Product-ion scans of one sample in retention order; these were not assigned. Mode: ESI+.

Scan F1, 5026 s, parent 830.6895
183.9991 999
812.4753 47

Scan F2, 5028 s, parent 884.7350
184.0044 999
600.6664 45
601.6422 85
602.6062 45
824.5747 72
825.9058 62
849.8630 54
866.0909 56
866.8873 207
867.7842 67

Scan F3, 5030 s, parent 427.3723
101.0584 504
111.0426 999
129.0529 620
185.1147 65
203.1239 55
234.1104 60
295.1475 63
300.9491 69
312.9192 98
353.1889 58

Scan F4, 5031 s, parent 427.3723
111.0166 32
128.9744 145
185.1221 39
269.1147 999
287.1579 177
315.1994 91
367.0492 127
369.0679 52
409.3466 154
410.2415 82

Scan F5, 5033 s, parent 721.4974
184.0271 999
595.4885 157
660.9362 272
661.5812 185
663.0400 166
677.3232 117
685.4507 173
702.9596 164
703.5813 398
704.4508 303

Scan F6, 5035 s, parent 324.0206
263.9576 999
265.0248 470
282.3234 52
288.2904 28
289.1784 27
296.0815 22
305.3173 95
306.1748 150
307.1496 87

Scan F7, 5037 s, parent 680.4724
595.0875 260
608.4651 98
619.4403 187
620.5048 288
621.8437 363
622.4984 120
624.4263 753
645.2867 75
662.5248 999
663.5997 550

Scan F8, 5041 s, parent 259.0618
90.0783 173
157.0527 328
159.1244 240
185.2306 286
194.1737 189
198.9392 238
213.2689 208
217.0581 635
241.1596 999
242.1546 301

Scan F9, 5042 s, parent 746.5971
183.9815 999
482.3403 38
547.3626 170
605.6723 329
661.1666 50
685.9137 49
686.5629 46
688.2899 42
728.6400 98
729.5981 146

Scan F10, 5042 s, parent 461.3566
95.0843 94
109.0997 85
137.9983 167
149.0213 442
161.9983 88
179.0243 179
222.9735 999
223.9747 329
224.9765 191
459.1837 210

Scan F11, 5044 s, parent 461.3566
141.1881 135
289.1622 451
303.2377 459
401.1177 999
402.1832 133
403.2686 634
419.1385 209
443.4114 840
444.3333 195
452.4599 230

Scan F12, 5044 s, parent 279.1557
95.0842 230
109.0993 242
149.0211 999
201.0439 236
205.9702 282
218.9041 232
219.0368 481
222.9733 233
236.9991 246
261.2148 242

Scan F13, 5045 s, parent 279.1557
149.0876 425
166.9982 514
205.0101 689
219.0887 542
221.1764 270
233.2057 203
235.1160 253
237.1601 261
261.0730 999
261.9648 312

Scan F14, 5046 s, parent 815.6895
184.0157 943
573.5277 174
587.4048 118
639.4397 123
755.8210 342
757.5137 315
778.8464 130
779.7134 180
797.6208 999
798.4678 340

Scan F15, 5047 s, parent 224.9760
139.9173 37
151.1239 103
167.0009 109
179.1268 87
182.1503 80
183.1440 49
197.1845 206
206.2489 250
207.2005 999
208.2650 345

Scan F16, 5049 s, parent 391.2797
113.0409 260
148.9425 775
166.9391 159
260.2745 32
261.0880 168
277.9784 24
279.1012 999
331.0060 32
333.1033 21
373.2053 104

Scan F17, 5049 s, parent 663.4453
439.1970 128
495.2594 999
551.3206 698
607.3821 185

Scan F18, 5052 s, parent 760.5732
183.9833 999
281.0201 56
505.2087 84
547.3822 107
619.6044 85
700.4016 87
701.6324 56
742.6608 190
743.6526 177
751.9260 55

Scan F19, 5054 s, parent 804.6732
184.0211 999
271.3052 79
490.2357 66
591.3963 279
621.5885 66
744.6000 86
745.7413 86
756.3978 78
786.5828 275
787.7046 311

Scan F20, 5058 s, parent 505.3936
353.7494 73
445.1348 352
446.0595 142
447.1984 265
448.1153 88
469.2448 92
487.3732 999
488.3451 281
489.2422 105
496.8053 231

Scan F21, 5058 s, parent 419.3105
117.0679 89
135.0787 250
149.0213 999
207.9642 90
266.9772 72
318.9617 96
359.0448 61
360.8340 428
361.1668 62
377.0548 59

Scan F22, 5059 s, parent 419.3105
85.0991 74
127.1230 469
148.9654 196
275.0861 999
293.1346 388
359.1662 214
360.2037 76
378.1204 39
401.2384 279
402.2200 201

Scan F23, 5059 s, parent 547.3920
95.0842 29
109.1002 22
133.0842 100
165.0874 24
179.0233 22
193.0101 129
263.0145 77
291.2278 26
292.2317 30
305.1340 999

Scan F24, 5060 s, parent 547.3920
305.1375 999
323.1221 190
417.3234 93
435.2311 672
487.2760 165
488.1318 42
489.1850 75
529.4897 217
530.3918 407
538.9263 56

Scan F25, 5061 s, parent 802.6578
184.0204 999
545.7836 53
671.6638 57
682.3204 44
717.4917 72
742.7153 304
759.5868 80
764.3439 76
784.6554 262
785.8497 65

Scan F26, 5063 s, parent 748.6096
183.9835 999
364.3444 98
563.6047 91
688.2571 186
689.3171 94
691.0314 98
729.9365 107
730.6166 146
731.5464 331
739.6161 98

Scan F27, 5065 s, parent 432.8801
208.8306 94
210.8540 111
318.9536 130
320.8670 999
322.8512 760
372.3206 29
373.1379 27
390.2176 21
415.2688 209
416.3886 24

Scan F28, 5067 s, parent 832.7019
183.9898 999
185.0762 67
185.9984 48
355.0762 74
745.3807 58
747.4325 74
772.6400 90
775.1144 46
786.7748 59
814.9193 204

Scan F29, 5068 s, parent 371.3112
101.0584 588
104.9909 216
111.0426 912
116.9665 715
129.0529 617
133.0846 163
195.0333 999
224.9767 122
268.2599 177
285.0061 209

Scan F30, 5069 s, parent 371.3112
128.9608 247
147.0041 244
241.0676 298
259.1421 999
268.2709 52
310.9747 117
329.0620 65
353.1954 216
354.1683 90
355.0490 397

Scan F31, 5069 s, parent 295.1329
95.0845 377
109.0998 548
137.9984 727
179.0247 999
207.0961 456
207.9702 434
222.9734 296
224.9771 411
251.9872 347
277.1951 562

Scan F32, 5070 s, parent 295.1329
179.0752 129
207.0791 76
235.1727 242
237.1169 325
249.2299 70
259.1725 107
263.1846 85
267.2044 85
277.1723 999
278.2874 161

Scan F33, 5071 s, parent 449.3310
137.9987 235
149.0209 222
179.0233 439
207.9614 231
223.9907 177
224.9758 792
264.9810 310
266.0026 335
266.9819 999
304.9415 433

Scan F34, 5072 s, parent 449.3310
141.1607 95
291.1422 134
389.0140 667
390.9897 493
403.1071 107
405.3442 102
407.2250 138
431.3373 999
432.2790 195
440.2968 88

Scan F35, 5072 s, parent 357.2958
95.0845 111
115.0374 999
116.9666 108
207.9648 137
273.9719 111
287.0026 209
314.9210 128
315.0065 138
332.9330 198
357.2911 293

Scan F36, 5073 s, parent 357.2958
114.9892 395
133.1168 170
227.0850 189
245.1237 999
283.2206 86
296.9228 180
315.2184 178
321.3332 97
339.2763 839
340.2350 256

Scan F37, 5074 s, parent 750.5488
184.0706 999
185.0742 181
186.0753 54
207.9645 24
316.8987 43
387.2828 47
398.9896 146
399.9921 122
400.9915 292

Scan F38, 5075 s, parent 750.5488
184.0468 352
364.3122 281
390.2923 417
511.4462 129
690.2925 325
692.0785 479
692.9580 628
707.6106 238
732.5627 999
733.5754 438

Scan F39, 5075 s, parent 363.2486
149.0212 294
220.9441 162
222.9731 95
242.9417 535
262.9905 323
264.9968 131
266.9984 628
302.9727 240
305.0375 999
307.1057 128

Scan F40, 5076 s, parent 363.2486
99.0826 137
149.0471 232
247.0444 999
265.0837 240
302.9049 468
305.0353 401
307.0931 105
327.1874 86
345.2292 479
346.3016 190

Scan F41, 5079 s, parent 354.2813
103.0585 999
175.0541 909
294.1530 198
295.2079 70
296.0957 60
308.2826 67
310.1187 53
312.2735 49
336.2093 469
337.2494 612

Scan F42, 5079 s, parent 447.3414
121.0995 25
129.9241 24
149.0212 999
195.0277 31
222.9737 44
223.9730 62
251.2662 29
265.9980 37
267.9653 30
351.1637 27

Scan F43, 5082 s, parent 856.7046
183.9942 999
573.6541 45
592.6458 39
599.6131 63
600.6791 50
673.7444 60
796.4597 64
797.6237 70
838.2834 41
839.2217 69

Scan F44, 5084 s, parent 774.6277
184.0039 999
184.9684 55
532.3288 41
557.5134 37
714.1970 62
714.8164 53
731.5786 97
756.0789 53
756.9111 188
757.9165 42

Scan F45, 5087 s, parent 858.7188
184.0231 999
185.1403 44
574.0376 27
594.5892 25
602.3602 23
798.7949 40
800.1406 41
801.0624 37
840.7671 56
841.6334 96

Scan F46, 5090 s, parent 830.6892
183.9800 999
185.0320 20
574.6964 51
647.6138 24
770.6595 48
771.5404 35
772.3357 26
800.5812 24
813.1161 122

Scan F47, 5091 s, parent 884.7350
184.0465 999
601.7859 79
743.8136 57
799.6290 148
824.3002 150
825.6426 63
849.0120 60
866.6689 240
867.7367 113
875.8732 100

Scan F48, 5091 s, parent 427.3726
95.0846 69
101.0585 758
111.0426 999
121.0266 57
129.0529 407
139.1098 69
295.1476 82
300.9478 78
312.9177 93
353.1859 57

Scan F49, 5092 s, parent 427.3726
129.0280 133
185.1743 34
269.1620 999
287.2630 304
297.2848 32
315.2595 72
367.0691 112
369.2023 62
409.3071 146
410.2782 60

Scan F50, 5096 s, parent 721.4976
184.1043 999
185.2112 138
595.4496 104
636.4525 119
661.3400 591
663.4436 220
677.4537 112
703.2231 717
704.0181 116
704.6763 283

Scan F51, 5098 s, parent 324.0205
177.2094 21
264.0042 999
264.9648 490
266.0959 29
268.1061 28
278.1918 27
280.2398 32
305.2431 69
306.1944 174
307.2404 58

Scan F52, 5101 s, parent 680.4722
395.1335 120
578.2177 95
584.5736 90
595.1373 120
620.3896 222
622.3986 292
624.4957 651
636.5918 103
662.4050 999
663.5079 864

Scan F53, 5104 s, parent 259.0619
175.1983 179
177.1254 177
185.1143 215
199.2028 225
203.1964 200
213.1360 231
217.1090 440
240.1238 127
241.0921 999
242.1805 549

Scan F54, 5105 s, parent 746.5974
183.9801 999
547.3708 203
605.5764 297
661.3364 39
686.6544 76
688.3864 36
703.6564 36
711.5137 28
728.3850 128
729.5981 171

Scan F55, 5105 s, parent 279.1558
95.0844 249
109.0997 189
121.0999 193
149.0211 999
205.9706 270
207.9693 345
219.0361 556
222.9728 305
236.9994 201
261.2160 180

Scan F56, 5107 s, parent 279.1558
149.1146 274
167.0642 208
205.1273 487
219.1048 231
233.1287 156
235.1426 144
237.1738 201
243.2300 266
261.2062 999
262.2393 253

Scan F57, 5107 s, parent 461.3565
95.0845 88
109.0998 98
123.1148 94
137.9986 122
149.0213 379
179.0237 256
222.9731 999
223.9744 335
224.9756 186
459.1812 184

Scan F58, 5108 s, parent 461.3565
155.1053 217
289.0598 223
303.1088 331
321.2578 174
401.0722 601
402.2540 194
403.2095 807
443.3437 999
444.3788 481
452.5112 168

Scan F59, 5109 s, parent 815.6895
183.9691 999
428.2968 96
559.5789 219
683.6281 84
755.5353 193
757.2258 199
757.8513 89
779.9309 106
797.6008 398
798.6611 257

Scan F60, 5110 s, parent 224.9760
150.8867 45
165.0780 122
178.9169 239
182.0609 86
183.1343 47
197.1458 141
205.9803 64
207.2260 999
208.1053 159
210.1096 38

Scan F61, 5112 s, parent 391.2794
113.0266 292
148.9551 902
166.9784 190
261.0277 290
279.1094 999
330.8429 35
373.2329 114
374.1798 40

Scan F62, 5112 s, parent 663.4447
439.1965 131
495.2585 999
551.3197 702
607.3813 195
663.4445 21

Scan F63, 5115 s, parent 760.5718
184.0553 999
281.0537 52
431.1085 64
505.2182 103
547.4637 84
619.7540 60
700.1631 54
701.9885 61
742.7441 141
743.6273 180

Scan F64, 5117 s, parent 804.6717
184.0298 999
591.3099 391
613.0325 90
663.5656 123
744.7874 205
745.7858 180
747.0343 110
760.7593 98
786.4390 417
787.3489 300

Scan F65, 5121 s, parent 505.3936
419.6559 82
431.2455 162
445.1144 545
447.2436 183
459.4984 99
463.2679 100
487.3746 999
488.3065 444
496.2580 118
496.9856 118

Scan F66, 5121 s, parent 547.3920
121.0629 34
133.0841 126
179.0237 41
193.0100 130
207.9645 46
263.0149 130
291.2264 40
292.2311 62
305.1339 999
467.2128 53

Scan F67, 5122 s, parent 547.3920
305.0892 999
323.0820 195
416.7790 52
417.4606 45
434.4111 66
435.2669 461
487.1446 113
489.2626 76
529.5578 215
530.3804 495

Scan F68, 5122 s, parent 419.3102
95.0840 94
109.1001 97
135.0785 299
149.0212 999
224.9674 86
275.9679 96
316.9350 86
318.9613 125
359.0381 101
360.8344 594

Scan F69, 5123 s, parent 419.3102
85.0715 125
127.0148 420
148.9857 116
275.1047 999
293.1228 326
359.0775 127
359.9803 116
401.2537 284
402.2444 156
419.3151 292

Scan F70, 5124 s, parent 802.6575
184.0751 999
186.0912 41
476.3644 40
545.6502 48
546.4585 45
718.8429 40
742.6416 80
784.7699 146
785.3790 41
793.6123 39

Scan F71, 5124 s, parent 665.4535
133.0845 81
311.2893 66
495.2596 64
496.2621 401
497.2648 559
548.8605 113
552.3233 475
553.3260 999
608.3834 128
609.3888 645

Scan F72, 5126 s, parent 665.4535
552.5038 46
553.4220 90
605.2832 48
607.0748 104
608.4565 228
609.4232 999
610.0574 28
630.5662 40
647.4255 136
648.4832 104

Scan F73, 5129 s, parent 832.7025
184.0043 999
185.0640 80
355.1957 178
575.9467 96
745.5748 92
772.4373 107
773.5623 76
774.6262 115
814.6000 351
815.7083 138

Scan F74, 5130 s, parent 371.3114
101.0585 331
111.0426 783
116.9664 207
129.0529 612
133.0843 199
195.0332 999
268.2598 181
285.0053 245
285.9024 143
371.3159 173

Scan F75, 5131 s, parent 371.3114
128.9981 217
147.0668 178
241.1264 279
259.1797 999
268.3156 45
311.1251 58
329.0782 44
353.2558 186
354.3420 108
355.1137 240

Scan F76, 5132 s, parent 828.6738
184.0461 999
572.7238 195
657.1174 63
743.3225 174
768.5325 130
769.6301 343
770.6907 98
810.6165 441
811.5084 415
812.5043 83

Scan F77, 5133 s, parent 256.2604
156.1176 105
179.0746 96
181.1193 100
196.1584 404
198.1473 139
211.1983 94
214.1933 190
220.2133 383
238.2896 999
239.2052 629

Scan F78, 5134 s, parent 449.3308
137.9977 463
161.9980 221
179.0244 519
223.9750 193
224.9761 999
264.9836 215
266.0035 331
266.9820 937
267.0064 308
304.9427 316

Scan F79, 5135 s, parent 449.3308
179.1071 136
291.2453 109
349.1895 82
389.1019 455
391.0617 315
393.4013 119
403.4090 89
413.4444 75
431.2953 999
432.4467 161

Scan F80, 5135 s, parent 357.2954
115.0374 999
207.9722 97
224.9754 184
273.9729 120
285.0068 68
287.0018 243
296.9176 172
314.9219 169
315.0064 146
332.9303 125

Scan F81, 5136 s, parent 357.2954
115.0036 321
133.0538 169
227.1041 158
245.2145 999
283.1869 160
296.9220 283
299.0648 175
315.1882 119
339.2318 403
340.1508 232

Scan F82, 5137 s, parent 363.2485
99.0921 200
148.9346 212
247.0729 999
265.1649 168
303.0007 650
305.0050 349
317.2026 115
345.2355 581
346.1221 161
363.2467 220

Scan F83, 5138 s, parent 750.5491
120.9646 23
184.0706 999
185.0741 227
186.0752 70
316.8986 54
361.2671 36
387.2841 49
398.9886 143
399.9898 125
400.9911 356

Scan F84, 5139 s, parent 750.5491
184.0599 543
364.3439 358
390.3083 293
689.7648 302
692.1592 999
707.6298 328
731.6909 287
732.5793 727
733.4052 323
742.1970 272

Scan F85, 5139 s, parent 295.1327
95.0845 455
109.0996 595
137.9985 999
161.9980 389
179.0239 411
207.0960 739
207.9709 500
224.9752 435
277.1565 403
277.1917 556

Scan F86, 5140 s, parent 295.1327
137.1118 103
207.0767 112
221.1491 64
235.0849 186
236.0788 69
237.1156 141
249.1134 122
253.1201 145
277.1269 999
278.0988 152

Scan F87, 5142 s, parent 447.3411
146.0231 40
149.0211 999
205.9751 32
222.9740 46
223.9713 67
224.9728 64
257.0210 35
266.0037 61
266.9970 34
361.9881 36

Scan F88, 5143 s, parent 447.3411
99.0611 77
141.1623 639
149.0382 56
289.1534 999
307.2321 318
387.2118 93
389.1303 112
405.2218 49
429.3725 260
430.4057 105

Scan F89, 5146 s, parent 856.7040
183.9910 999
508.4343 24
592.4727 39
599.5479 68
796.7823 30
797.5897 90
798.7169 32
820.6097 53
838.2307 40
839.0133 81

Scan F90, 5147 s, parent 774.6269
183.9785 999
311.0205 41
400.2374 33
633.6594 85
636.3658 30
708.3678 27
714.4332 107
717.3638 37
731.4703 95
757.0133 92

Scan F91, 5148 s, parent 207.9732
132.1313 270
137.1101 159
147.0842 173
150.0571 327
163.9904 484
166.1209 442
167.0898 273
180.1806 341
190.1022 999
191.0222 687

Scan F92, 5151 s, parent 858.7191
184.0026 999
185.0891 47
798.5369 30
799.7749 32
800.9268 47
841.2030 169
841.9554 26

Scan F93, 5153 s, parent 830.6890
183.9583 999
490.2987 49
573.5615 32
574.7201 71
647.7250 28
689.6655 24
770.6202 98
771.5709 38
812.6246 101
813.6885 43

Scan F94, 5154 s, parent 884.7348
184.0314 999
599.6003 90
600.6577 86
698.3606 90
797.5901 103
799.8107 77
824.5884 208
825.7961 92
866.1527 169
867.1299 307

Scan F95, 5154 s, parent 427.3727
95.0841 63
101.0583 813
111.0425 999
121.0994 77
129.0527 378
139.1096 56
224.9748 58
295.1474 69
300.9471 76
312.9175 116

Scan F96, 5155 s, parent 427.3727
128.9793 165
185.0827 58
269.1276 999
269.7373 43
287.1871 276
315.2960 85
367.0159 147
368.1469 59
409.2511 138
410.2732 71

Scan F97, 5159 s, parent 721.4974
184.0447 999
594.5197 104
660.4354 143
661.4471 387
662.9539 159
677.2588 98
678.7789 111
702.7614 288
703.4781 585
704.5918 182

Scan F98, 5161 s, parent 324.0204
249.1680 25
263.9620 999
264.9338 444
266.0996 25
268.2907 30
277.1397 28
282.1564 48
305.2178 76
306.1946 99
307.2932 30

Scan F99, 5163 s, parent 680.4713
568.3693 89
581.4169 70
595.3818 120
620.2012 292
621.9212 361
624.3950 429
637.5479 77
645.4448 68
662.4512 999
663.5214 546

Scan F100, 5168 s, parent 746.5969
183.9904 999
547.3090 179
605.6059 262
685.5945 30
686.4258 82
687.2775 26
703.6316 36
728.3984 132
729.5503 180
737.3062 27

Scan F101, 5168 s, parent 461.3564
109.0996 100
137.9980 171
149.0213 340
179.0243 222
222.9733 999
223.9747 436
224.9767 177
403.2222 73
457.1657 81
459.1829 193

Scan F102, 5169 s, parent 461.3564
141.1052 310
155.1727 266
289.1329 255
303.2188 365
307.2563 156
401.1255 823
403.0505 518
443.2610 999
444.2238 587
452.5493 436

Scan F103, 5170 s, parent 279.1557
95.0843 268
109.0996 209
121.0997 241
149.0212 999
201.0432 209
205.9700 309
207.9712 238
219.0372 514
222.9739 263
261.2166 224

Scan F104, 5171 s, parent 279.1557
149.0588 358
167.0406 507
205.1470 999
209.1280 228
219.0262 620
221.1852 143
233.1737 310
237.1942 140
251.1230 243
261.2470 930

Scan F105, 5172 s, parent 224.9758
139.0252 59
140.0829 64
151.0736 47
155.0877 65
165.1285 129
168.1280 170
179.0575 312
184.0896 135
195.1314 52
207.1666 999

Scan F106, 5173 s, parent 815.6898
183.9735 999
184.8245 109
545.4539 77
559.3727 446
573.0259 98
684.8984 78
755.2911 78
757.0098 147
797.6301 643
798.7581 197

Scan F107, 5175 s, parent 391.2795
71.0702 71
113.0979 255
148.9615 833
166.9135 164
260.9971 226
279.0883 999
331.0682 45
333.0560 27
373.2106 94
374.1573 27

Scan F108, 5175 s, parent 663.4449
439.1968 130
495.2590 999
551.3202 731
607.3819 186

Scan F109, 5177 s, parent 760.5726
184.0102 999
281.0872 67
505.1657 91
547.3254 120
619.6475 72
700.3973 93
701.4679 70
702.9009 79
742.6884 108
743.6233 64

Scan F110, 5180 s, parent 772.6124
184.0880 999
544.5182 64
601.9408 100
713.6501 119
714.7581 108
729.6584 145
737.6541 59
753.6478 65
754.6887 246
755.4076 92

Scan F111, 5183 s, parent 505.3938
421.3089 203
428.2596 104
445.1949 320
446.1085 261
447.1294 356
459.4325 87
463.3865 109
487.3857 999
488.3446 766
496.9261 535

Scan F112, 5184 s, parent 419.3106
95.0842 84
117.0687 77
135.0786 222
149.0214 999
275.9702 109
316.9402 85
318.9612 106
359.0432 85
360.8341 521
361.1682 88

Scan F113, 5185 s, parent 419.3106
127.0172 429
148.9919 93
275.0761 999
293.1982 362
359.0941 178
361.1942 65
375.0007 68
377.2403 64
401.3117 283
402.3580 134

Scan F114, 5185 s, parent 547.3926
123.1152 27
133.0841 109
165.0882 38
179.0240 36
193.0105 117
263.0147 109
291.2295 38
292.2314 41
305.1339 999
467.2132 50

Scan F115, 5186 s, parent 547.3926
305.0837 999
323.1429 225
417.1450 101
435.2001 519
487.1844 116
488.1100 54
489.2688 69
529.5428 283
530.3873 394
538.6243 48

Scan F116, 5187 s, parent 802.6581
184.0196 999
492.2415 54
546.5662 38
742.5126 98
745.0688 118
758.3851 83
759.5642 95
767.8271 39
784.7104 109
785.6635 76

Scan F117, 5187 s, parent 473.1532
103.0738 84
116.9664 60
195.0332 637
217.0394 91
237.0795 478
305.0893 50
320.9602 71
361.1518 294
363.0048 75
417.2131 999

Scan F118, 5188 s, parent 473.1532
237.0703 501
363.0774 67
413.2339 250
415.1231 86
417.1990 999
427.7268 60
437.4334 62
454.4920 133
455.3167 351
456.2561 189

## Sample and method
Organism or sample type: Homo sapiens
MS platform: LTQ Orbitrap Velos
Strain: Calu-3
Method: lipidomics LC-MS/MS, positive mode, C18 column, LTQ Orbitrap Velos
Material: cultured lung cells, lipid extract
Time: 48 h
Treatment: pandemic H1N1 influenza virus (Cal04)
Extract: MPLEx chloroform/methanol, organic phase (lipids)
Study: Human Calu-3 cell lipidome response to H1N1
